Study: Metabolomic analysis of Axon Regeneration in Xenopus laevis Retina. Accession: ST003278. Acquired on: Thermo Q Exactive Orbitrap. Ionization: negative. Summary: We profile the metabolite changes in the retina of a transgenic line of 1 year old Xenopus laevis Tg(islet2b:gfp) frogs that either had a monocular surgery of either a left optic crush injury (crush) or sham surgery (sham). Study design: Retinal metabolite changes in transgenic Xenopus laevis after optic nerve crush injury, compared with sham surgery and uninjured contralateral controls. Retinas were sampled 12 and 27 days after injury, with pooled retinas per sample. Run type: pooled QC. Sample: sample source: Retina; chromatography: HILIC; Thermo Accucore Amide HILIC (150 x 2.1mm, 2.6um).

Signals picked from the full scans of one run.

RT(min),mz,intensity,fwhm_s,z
13.92,193.8149,5.0e4,4,-
13.92,218.0930,4.5e4,4,-
13.92,180.9723,4.1e4,4,-
13.92,119.0338,3.8e4,3,-
13.92,92.0057,3.6e4,3,-
13.92,441.6811,3.4e4,4,-
13.92,439.6841,3.4e4,4,-
13.92,128.9584,2.5e4,4,-
13.92,92.9267,2.5e4,3,-
13.92,123.9009,2.4e4,4,-
13.92,127.0001,2.4e4,4,-
13.92,443.6782,2.3e4,4,-
13.92,259.8162,2.3e4,4,-
13.92,187.8603,2.2e4,4,-
13.92,107.9926,2.1e4,3,-
13.92,161.8413,2.0e4,4,-
13.92,136.8608,1.9e4,4,-
13.92,223.8491,1.8e4,4,-
13.92,209.8332,1.8e4,4,-
13.92,421.2267,1.7e4,4,1
13.92,94.9238,1.7e4,4,-
13.92,258.0464,1.6e4,4,-
13.92,248.9603,1.6e4,4,-
13.92,155.8732,1.6e4,4,-
13.92,437.6872,1.6e4,5,-
13.92,159.8442,1.5e4,4,-
13.92,189.8573,1.5e4,5,-
13.92,94.9892,1.5e4,5,-
13.92,146.9649,1.4e4,4,-
13.92,119.9458,1.4e4,4,-
13.92,93.0066,1.3e4,3,-
13.92,166.8323,1.3e4,6,-
13.92,125.8991,1.1e4,6,-
13.92,469.7123,1.1e4,5,-
13.92,170.8700,1.0e4,5,-
13.92,170.9434,1.0e4,4,-
13.92,194.9880,9.6e3,4,-
13.92,262.9760,9.0e3,5,-
13.92,467.7153,8.7e3,5,-
13.92,325.1842,8.5e3,6,-
13.92,445.6752,8.4e3,6,-
13.92,138.8591,7.7e3,4,-
13.92,135.9699,7.2e3,4,-
13.92,236.0867,7.1e3,4,-
13.92,125.8980,7.0e3,5,-
13.92,179.8412,6.6e3,4,-
13.92,177.8440,6.5e3,5,-
13.92,157.8715,6.4e3,5,-
13.92,416.6083,6.3e3,4,-
13.92,172.8670,6.2e3,4,-
13.92,189.9308,5.9e3,4,-
13.92,148.0063,5.9e3,8,-
13.92,339.1998,5.8e3,7,-
13.92,169.8731,5.6e3,6,-
13.92,471.7093,5.5e3,6,-
13.92,221.8001,5.5e3,8,-
13.92,121.9428,5.2e3,6,-
13.92,238.9314,5.2e3,6,-
13.92,316.9478,5.0e3,7,-
13.92,420.6022,5.0e3,4,-
13.92,96.9863,5.0e3,3,-
13.92,200.1186,4.9e3,6,-
13.95,144.9907,5.1e3,15,-
14.09,80.9735,6.7e4,4,-
14.11,134.8935,4.9e4,3,-
14.11,129.9746,5.4e3,4,-
14.11,102.9555,4.9e3,5,-
14.14,164.8354,3.0e4,5,-
14.16,132.8667,7.8e4,7,-
14.16,84.9498,1.7e4,6,-
14.16,119.9458,5.6e3,7,-
14.16,166.9146,4.6e3,9,-
14.18,134.8935,5.3e4,4,-
14.18,169.8326,6.2e3,6,-
14.20,188.8968,6.6e3,7,-
14.21,255.8219,7.5e4,4,-
14.21,257.8191,7.3e4,4,-
14.21,134.8645,7.1e4,6,-
14.21,193.8149,6.4e4,5,-
14.21,136.8620,4.8e4,4,-
14.21,441.6810,4.5e4,4,-
14.21,221.8519,4.4e4,4,-
14.21,219.8548,4.3e4,4,-
14.21,180.9723,4.3e4,4,-
14.21,164.8352,4.2e4,4,-
14.21,439.6840,3.9e4,4,-
14.21,119.0338,3.5e4,4,-
14.21,129.9746,3.2e4,4,-
14.21,443.6780,2.9e4,4,-
14.21,421.2266,2.7e4,4,1
14.21,259.8161,2.6e4,4,-
14.21,102.9555,2.5e4,4,-
14.21,127.0001,2.5e4,4,-
14.21,198.8077,2.5e4,6,-
14.21,128.9584,2.4e4,4,-
14.21,92.9267,2.2e4,4,-
14.21,146.9649,2.1e4,4,-
14.21,248.9602,2.1e4,4,-
14.21,123.9009,2.1e4,4,-
14.21,119.9458,1.9e4,3,-
14.21,136.8608,1.9e4,4,-
14.21,107.9926,1.7e4,4,-
14.21,161.8413,1.6e4,4,-
14.21,437.6872,1.6e4,4,-
14.21,159.8442,1.5e4,4,-
14.21,94.9238,1.3e4,4,-
14.21,223.8490,1.3e4,4,-
14.21,467.7153,1.2e4,9,-
14.21,158.8457,1.1e4,4,-
14.21,262.9760,1.0e4,4,-
14.21,469.7122,1.0e4,8,-
14.21,125.8991,1.0e4,4,-
14.21,325.1843,9.4e3,4,-
14.21,445.6751,9.3e3,8,-
14.21,164.8385,8.8e3,4,-
14.21,125.8979,8.5e3,4,-
14.21,316.9477,8.2e3,12,-
14.21,140.9117,8.1e3,5,-
14.21,170.9434,8.1e3,4,-
14.21,311.1687,8.1e3,5,-
14.21,138.8590,7.0e3,4,-
14.21,167.9308,6.8e3,4,-
14.21,187.8602,6.6e3,5,-
14.21,157.8716,6.4e3,4,-
14.21,238.9314,6.2e3,5,-
14.21,339.1998,6.1e3,5,-
14.21,163.8383,5.9e3,4,-
14.21,197.8022,5.6e3,17,-
14.21,197.9626,5.6e3,6,-
14.21,177.8440,5.3e3,5,-
14.21,330.9636,5.3e3,7,-
14.21,253.8266,5.2e3,6,-
14.21,465.7184,5.0e3,4,-
14.21,118.9296,4.6e3,5,-
14.21,116.0027,4.6e3,6,-
14.28,158.9901,1.7e4,20,-
14.30,134.8938,1.9e4,6,-
14.32,162.8381,8.2e4,7,-
14.32,134.8649,3.3e4,12,-
14.32,164.8351,2.5e4,4,-
14.39,160.8410,8.2e4,7,-
14.39,134.8638,6.2e4,6,-
14.39,134.8647,3.7e4,7,-
14.39,136.8905,1.6e4,16,-
14.39,127.0001,1.0e4,6,-
14.39,248.9603,9.2e3,8,-
14.39,162.8413,6.0e3,7,-
14.39,144.9907,5.4e3,20,-
14.41,105.0181,8.0e4,4,-
14.41,84.9498,5.3e4,3,-
14.41,218.0930,4.9e4,9,-
14.41,255.8219,4.4e4,5,-
14.41,196.8107,2.0e4,12,-
14.41,92.9267,1.8e4,4,-
14.41,259.8161,1.7e4,5,-
14.41,136.8906,1.7e4,6,-
14.41,107.9926,1.6e4,8,-
14.41,180.9723,1.4e4,8,-
14.41,119.0338,1.4e4,8,-
14.41,94.9238,1.2e4,4,-
14.41,200.1186,1.0e4,9,-
14.41,119.9458,8.6e3,5,-
14.41,223.8490,8.0e3,8,-
14.41,116.0027,8.0e3,4,-
14.41,135.9699,5.8e3,10,-
14.41,105.9591,5.0e3,12,-
14.47,420.6022,5.5e3,10,-
14.49,235.0833,1.0e5,5,-
14.49,134.8648,8.1e4,5,-
14.49,439.6841,6.4e4,5,1
14.49,205.8391,6.3e4,4,-
14.49,136.8620,5.5e4,4,-
14.49,207.8361,5.4e4,5,-
14.49,164.8352,5.3e4,4,-
14.49,198.8077,5.0e4,6,-
14.49,221.8519,4.5e4,4,-
14.49,219.8548,4.4e4,4,-
14.49,123.9009,4.3e4,4,-
14.49,443.6781,4.2e4,5,-
14.49,196.8107,3.8e4,6,1
14.49,259.8161,3.6e4,4,-
14.49,437.6871,3.2e4,5,-
14.49,180.9723,3.0e4,3,-
14.49,144.9224,2.9e4,4,-
14.49,155.8731,2.6e4,5,-
14.49,161.8412,2.5e4,4,-
14.49,129.9746,2.3e4,4,-
14.49,411.6527,2.3e4,13,1
14.49,136.8608,2.2e4,4,-
14.49,159.8442,2.2e4,4,-
14.49,127.0001,2.1e4,4,-
14.49,209.8332,2.0e4,5,-
14.49,146.9649,1.9e4,4,-
14.49,248.9602,1.8e4,4,-
14.49,119.9458,1.8e4,3,-
14.49,128.9584,1.8e4,4,-
14.49,125.8991,1.7e4,4,-
14.49,469.7122,1.7e4,5,-
14.49,467.7153,1.7e4,4,-
14.49,119.0338,1.7e4,4,-
